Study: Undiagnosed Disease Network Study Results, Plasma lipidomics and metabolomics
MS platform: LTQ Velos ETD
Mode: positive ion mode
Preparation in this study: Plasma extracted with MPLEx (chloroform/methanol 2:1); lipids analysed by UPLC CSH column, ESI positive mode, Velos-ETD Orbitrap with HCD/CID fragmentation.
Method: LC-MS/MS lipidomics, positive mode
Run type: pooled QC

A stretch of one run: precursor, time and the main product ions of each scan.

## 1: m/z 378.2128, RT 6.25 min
378.2173 : 100% / 360.2754 : 74% / 361.2044 : 56% / 99.0342 : 38% / 248.1039 : 29% / 115.0795 : 28% / 97.0670 : 26% / 157.1585 : 25% / 112.9929 : 23% / 123.1629 : 19% / 111.1496 : 17% / 141.1335 : 16% / 343.2064 : 15% / 101.0974 : 14% / 359.3511 : 13% / 318.2913 : 9% / 159.1750 : 8% / 137.0845 : 8% / 231.1515 : 8% / 195.2362 : 7% / 109.1207 : 7% / 319.2088 : 7% / 264.2493 : 7% / 289.2188 : 6% / 155.1839 : 6% / 369.2618 : 6% / 262.2517 : 6% / 311.2208 : 6%

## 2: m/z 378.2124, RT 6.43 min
360.3484 : 100% / 361.2425 : 82% / 99.0439 : 52% / 157.0780 : 50% / 97.0745 : 41% / 113.1379 : 39% / 115.1389 : 38% / 248.2052 : 38% / 318.1234 : 33% / 141.0858 : 29% / 123.1261 : 28% / 111.0804 : 22% / 343.2239 : 22% / 101.1229 : 21% / 231.1609 : 21% / 155.1300 : 18% / 332.3466 : 16% / 137.0727 : 14% / 342.3869 : 14% / 189.0803 : 14% / 195.1707 : 14% / 290.2435 : 13% / 191.1911 : 12% / 95.0838 : 11% / 327.2899 : 11% / 85.1138 : 10% / 334.2365 : 9% / 121.1362 : 9%

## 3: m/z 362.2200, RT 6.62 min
345.1362 : 100% / 344.3004 : 29% / 113.1295 : 16% / 99.0148 : 15% / 97.0423 : 14% / 157.1418 : 12% / 327.2253 : 11% / 101.0770 : 11% / 123.1053 : 9% / 132.0745 : 8% / 115.1385 : 8% / 111.1305 : 7% / 302.2078 : 7% / 231.9277 : 7% / 141.1269 : 6% / 243.1125 : 5% / 343.3166 : 5% / 260.1963 : 4% / 347.2754 : 4% / 133.1377 : 4% / 285.0197 : 4% / 311.3091 : 4% / 171.1157 : 4% / 317.1599 : 4% / 303.2115 : 4% / 316.1758 : 4% / 295.1458 : 3% / 215.1717 : 3%

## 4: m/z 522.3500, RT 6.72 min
184.0737 : 100% / 185.0773 : 37% / 186.0780 : 25% / 522.3527 : 7% / 504.3355 : 4% / 104.1071 : 4%

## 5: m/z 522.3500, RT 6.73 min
504.3420 : 100% / 184.0352 : 70% / 185.0391 : 30% / 186.0586 : 19% / 503.5204 : 16% / 502.4229 : 4% / 505.3392 : 4% / 422.4072 : 3% / 413.0591 : 3% / 486.4501 : 2%

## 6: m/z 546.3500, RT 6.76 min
184.0736 : 100% / 104.1070 : 42% / 185.0772 : 32% / 186.0780 : 18% / 546.3461 : 16% / 105.1102 : 12% / 528.3359 : 8% / 527.3329 : 4%

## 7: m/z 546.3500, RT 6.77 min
527.3899 : 100% / 528.3757 : 76% / 184.0704 : 32% / 529.3621 : 16% / 185.0497 : 10% / 186.0642 : 4% / 526.5864 : 4%

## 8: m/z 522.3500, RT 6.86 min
504.3923 : 100% / 503.4698 : 35% / 184.0870 : 24% / 185.0858 : 10% / 186.0733 : 5% / 502.4484 : 4%

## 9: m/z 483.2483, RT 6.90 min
483.2493 : 100% / 184.0737 : 96% / 104.1070 : 39% / 146.9821 : 24% / 337.2744 : 12% / 464.3144 : 10% / 185.0775 : 6% / 439.2230 : 4% / 299.2592 : 3% / 465.3173 : 3% / 105.1103 : 2%

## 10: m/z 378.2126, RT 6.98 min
360.3497 : 100% / 361.2268 : 78% / 99.1311 : 50% / 157.0406 : 39% / 115.1039 : 34% / 123.0361 : 32% / 97.0911 : 31% / 101.1293 : 27% / 113.1096 : 23% / 141.1853 : 22% / 111.0827 : 22% / 248.1812 : 21% / 318.2694 : 17% / 343.2248 : 15% / 342.3766 : 14% / 155.1452 : 11% / 137.1470 : 11% / 290.3030 : 10% / 179.1341 : 10% / 196.1738 : 10% / 350.0857 : 9% / 315.3049 : 8% / 326.9594 : 8% / 332.3524 : 8% / 125.1553 : 7% / 320.2424 : 7% / 191.1855 : 7% / 336.3195 : 7%

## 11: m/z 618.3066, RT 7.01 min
558.2917 : 100% / 600.5319 : 9% / 601.3875 : 8% / 583.2782 : 6% / 502.3022 : 4% / 599.5319 : 4% / 499.2381 : 3% / 455.2737 : 2%

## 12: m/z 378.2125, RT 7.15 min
360.3248 : 100% / 361.2115 : 68% / 157.0902 : 47% / 115.0936 : 33% / 99.0532 : 30% / 97.0933 : 26% / 113.0425 : 25% / 318.2459 : 24% / 101.1107 : 22% / 123.0975 : 21% / 111.1447 : 20% / 248.2314 : 18% / 141.0635 : 16% / 290.3276 : 11% / 359.3191 : 10% / 343.2969 : 10% / 137.1530 : 10% / 342.2994 : 10% / 332.2465 : 10% / 231.1614 : 10% / 171.2032 : 9% / 315.3704 : 7% / 155.0891 : 7% / 301.2155 : 7% / 350.3385 : 7% / 142.1277 : 6% / 125.1487 : 6% / 320.2233 : 6%

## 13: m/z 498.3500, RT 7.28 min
184.0737 : 100% / 185.0772 : 43% / 186.0780 : 32% / 104.1073 : 4% / 480.3357 : 2%

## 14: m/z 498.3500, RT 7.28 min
480.3416 : 100% / 184.0442 : 88% / 479.3531 : 55% / 185.0436 : 39% / 186.0385 : 20% / 478.4274 : 5%

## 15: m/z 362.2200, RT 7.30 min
345.2101 : 100% / 344.3794 : 52% / 99.0309 : 19% / 157.0968 : 17% / 97.1026 : 13% / 260.2082 : 11% / 100.9788 : 11% / 115.1091 : 10% / 123.1655 : 9% / 302.1977 : 9% / 141.1275 : 8% / 132.1779 : 8% / 343.3096 : 8% / 327.2157 : 8% / 306.1169 : 7% / 334.3070 : 7% / 326.4071 : 6% / 215.1573 : 5% / 305.3323 : 4% / 139.1855 : 4% / 259.3226 : 4% / 181.1639 : 4% / 232.2689 : 4% / 304.2297 : 4% / 264.1652 : 4% / 243.2660 : 4% / 267.8987 : 4% / 287.1916 : 4%

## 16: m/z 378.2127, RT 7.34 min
360.2412 : 100% / 361.2453 : 70% / 99.0060 : 49% / 359.3437 : 36% / 97.1247 : 35% / 115.0650 : 32% / 157.1485 : 29% / 318.1453 : 28% / 248.1512 : 28% / 123.0573 : 23% / 113.0529 : 22% / 141.1145 : 20% / 101.0602 : 17% / 195.0379 : 15% / 137.0578 : 13% / 343.3122 : 10% / 334.0739 : 9% / 274.2606 : 9% / 142.1261 : 8% / 125.1688 : 8% / 322.1948 : 7% / 171.1187 : 7% / 169.0054 : 7% / 93.0673 : 7% / 107.1373 : 7% / 304.2979 : 7% / 139.0647 : 7% / 155.1591 : 6%

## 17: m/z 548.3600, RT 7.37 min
529.4121 : 100% / 530.3781 : 82% / 184.0606 : 28% / 185.0780 : 11% / 531.3659 : 8% / 528.4369 : 3% / 186.0723 : 2% / 513.2704 : 2%

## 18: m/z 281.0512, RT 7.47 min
263.1597 : 100% / 235.1369 : 17% / 245.2341 : 15% / 221.2411 : 11% / 193.1075 : 8% / 123.0650 : 7% / 223.1302 : 7% / 253.1233 : 6% / 264.2490 : 4% / 239.2878 : 4% / 137.1772 : 4% / 153.1796 : 3% / 179.1127 : 3% / 203.2577 : 3% / 177.2203 : 3% / 183.0845 : 3% / 181.2022 : 3% / 272.0616 : 3% / 219.1212 : 2% / 139.1144 : 2% / 205.2165 : 2% / 167.1953 : 2% / 249.1552 : 2% / 207.1969 : 2%

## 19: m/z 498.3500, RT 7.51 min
184.0737 : 100% / 104.1070 : 41% / 185.0773 : 36% / 186.0780 : 19% / 498.3467 : 17% / 105.1103 : 12% / 480.3361 : 7% / 479.3328 : 4%

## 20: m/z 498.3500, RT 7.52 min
479.4067 : 100% / 184.1463 : 25% / 480.2432 : 20% / 185.1053 : 8%

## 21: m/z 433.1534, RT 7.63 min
377.0901 : 100% / 335.1817 : 67% / 279.1346 : 27% / 321.0502 : 25% / 415.3492 : 15% / 215.1521 : 10% / 244.9952 : 10% / 271.2217 : 8% / 223.0802 : 8% / 416.2609 : 4% / 159.0927 : 2%

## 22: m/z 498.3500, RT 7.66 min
184.0735 : 100% / 104.1069 : 43% / 185.0771 : 39% / 186.0779 : 27% / 498.3463 : 24% / 105.1102 : 14% / 480.3355 : 12% / 315.2798 : 2%

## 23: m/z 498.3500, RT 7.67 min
479.4087 : 100% / 480.3692 : 89% / 184.0895 : 35% / 185.0737 : 12% / 104.0943 : 10% / 186.0669 : 6% / 478.5394 : 5% / 105.0928 : 4%

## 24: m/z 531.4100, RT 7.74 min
184.0737 : 100% / 104.1070 : 40% / 185.0773 : 34% / 186.0779 : 22% / 105.1102 : 13% / 513.3953 : 9% / 512.3915 : 4% / 124.9999 : 2%

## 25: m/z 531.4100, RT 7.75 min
512.4852 : 100% / 513.4446 : 96% / 184.1013 : 34% / 185.0843 : 11% / 186.0841 : 5% / 511.5185 : 5%

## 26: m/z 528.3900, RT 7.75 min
184.0737 : 100% / 104.1070 : 42% / 528.3942 : 36% / 510.3836 : 10% / 345.3281 : 2% / 258.1104 : 2%

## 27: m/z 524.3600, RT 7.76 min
505.3813 : 100% / 506.3256 : 31% / 184.0776 : 23% / 185.0701 : 7%

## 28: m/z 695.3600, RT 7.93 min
686.7994 : 100% / 677.4318 : 53% / 565.3755 : 26% / 678.6064 : 25% / 637.4220 : 24% / 449.3652 : 17% / 465.3844 : 16% / 635.3755 : 16% / 451.2932 : 15% / 507.1011 : 14% / 619.6058 : 13% / 607.4584 : 13% / 423.2151 : 12% / 407.2490 : 12% / 351.2213 : 12% / 365.2721 : 11% / 577.3509 : 11% / 425.1412 : 11% / 339.2895 : 10% / 621.4445 : 10% / 581.3667 : 9% / 481.2935 : 9% / 523.4904 : 9% / 537.5965 : 9% / 579.4843 : 9% / 381.2448 : 9% / 435.2975 : 9% / 475.4522 : 8%

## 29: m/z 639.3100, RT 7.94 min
583.2505 : 100% / 527.1878 : 35% / 582.2474 : 27% / 526.1848 : 18% / 639.3127 : 14% / 394.0905 : 11% / 395.0924 : 9% / 393.0870 : 6% / 338.0277 : 5% / 337.0247 : 4% / 471.1251 : 4% / 339.0294 : 3% / 470.1222 : 3% / 525.1810 : 2%

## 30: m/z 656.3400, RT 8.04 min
639.3585 : 100% / 638.5537 : 14% / 598.2765 : 4% / 600.3420 : 3% / 526.3369 : 3% / 621.4097 : 3% / 595.3551 : 2% / 647.9487 : 2% / 596.3586 : 2% / 568.2998 : 2%
